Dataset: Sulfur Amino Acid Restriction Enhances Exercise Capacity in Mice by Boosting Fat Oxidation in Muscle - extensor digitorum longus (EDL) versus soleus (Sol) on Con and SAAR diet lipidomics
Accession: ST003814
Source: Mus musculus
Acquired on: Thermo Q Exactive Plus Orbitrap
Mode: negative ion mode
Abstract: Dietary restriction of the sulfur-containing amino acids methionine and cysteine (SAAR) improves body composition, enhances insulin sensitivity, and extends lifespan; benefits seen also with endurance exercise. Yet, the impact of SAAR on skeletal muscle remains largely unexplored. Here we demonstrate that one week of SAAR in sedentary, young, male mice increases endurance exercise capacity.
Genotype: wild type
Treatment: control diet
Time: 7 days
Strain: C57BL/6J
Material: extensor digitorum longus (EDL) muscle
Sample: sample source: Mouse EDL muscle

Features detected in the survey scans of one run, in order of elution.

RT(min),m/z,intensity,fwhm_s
9.20,508.341,5.3e5,10
9.20,558.334,3.0e5,10
9.20,437.364,1.9e5,29
9.20,746.385,1.7e5,9
9.20,469.390,1.5e5,17
9.20,568.363,1.3e5,10
9.20,455.375,1.1e5,19
9.20,585.352,9.6e4,10
9.20,640.337,8.9e4,9
9.20,425.219,8.1e4,14
9.20,785.449,7.1e4,7
9.20,692.416,6.6e4,11
9.22,341.270,2.2e5,27
9.22,383.353,2.1e5,11
9.22,326.270,1.5e5,9
9.22,564.332,1.2e5,14
9.22,485.398,7.1e4,9
9.25,453.395,1.3e5,11
9.25,495.406,1.2e5,19
9.27,283.228,3.9e5,10
9.27,413.291,1.5e5,11
9.30,461.291,4.2e5,10
9.30,379.322,3.2e5,16
9.30,413.210,1.8e5,10
9.30,731.609,1.4e5,10
9.30,755.653,1.4e5,11
9.30,758.628,1.2e5,10
9.30,483.406,1.1e5,30
9.30,437.247,6.4e4,7
9.32,325.275,4.1e5,46
9.32,379.189,3.0e5,10
9.32,309.186,2.9e5,10
9.32,437.291,2.5e5,10
9.32,358.297,1.3e5,9
9.34,219.176,2.0e5,13
9.34,437.269,1.1e5,14
9.34,562.313,8.2e4,7
9.37,461.312,2.7e5,14
9.37,417.314,1.8e5,11
9.37,463.341,1.3e5,10
9.37,875.583,1.2e5,13
9.37,608.394,1.0e5,9
9.37,669.401,6.7e4,7
9.39,427.355,1.1e5,10
9.39,384.113,6.4e4,9
9.42,367.297,7.7e4,9
9.42,807.453,7.2e4,9
9.44,395.244,3.2e5,11
9.44,220.147,2.8e5,13
9.44,737.404,2.0e5,11
9.44,449.255,1.9e5,13
9.44,433.317,1.1e5,7
9.44,670.408,1.0e5,7
9.46,764.424,1.6e5,11
9.46,701.428,1.4e5,10
9.46,263.202,1.1e5,13
9.46,251.144,7.5e4,6
9.46,235.170,6.7e4,14
9.49,237.165,5.5e5,8
9.49,928.556,5.2e5,27
9.49,273.186,3.5e5,10
9.49,239.181,2.9e5,8
9.49,313.274,1.5e5,16
9.49,253.160,1.2e5,7
9.49,739.403,7.5e4,9
9.51,695.313,3.8e5,10
9.51,397.369,2.7e5,10
9.51,514.375,2.0e5,8
9.51,251.202,1.6e5,26
9.51,715.443,1.5e5,10
9.51,847.485,1.4e5,11
9.51,425.327,1.3e5,11
9.51,377.086,1.3e5,184
9.51,975.547,1.2e5,10
9.51,393.338,1.1e5,14
9.51,535.437,1.1e5,6
9.51,375.290,1.1e5,8
9.51,671.415,1.0e5,11
9.51,349.275,9.6e4,28
9.51,698.287,8.4e4,6
9.53,607.377,5.4e5,8
9.53,955.630,4.9e5,7
9.53,935.499,3.8e5,7
9.53,464.037,2.8e5,10
9.53,285.243,2.5e5,7
9.53,479.283,2.3e5,10
9.53,377.214,2.2e5,8
9.53,474.082,1.7e5,10
9.53,463.306,1.2e5,13
9.53,397.177,1.2e5,11
9.53,507.405,1.2e5,11
9.53,257.140,1.1e5,8
9.53,463.380,9.7e4,10
9.53,715.395,8.6e4,7
9.56,528.182,5.5e5,10
9.56,999.812,5.0e5,10
9.56,300.039,4.8e5,8
9.56,724.275,3.6e5,8
9.56,435.177,2.7e5,10
9.56,477.082,2.6e5,10
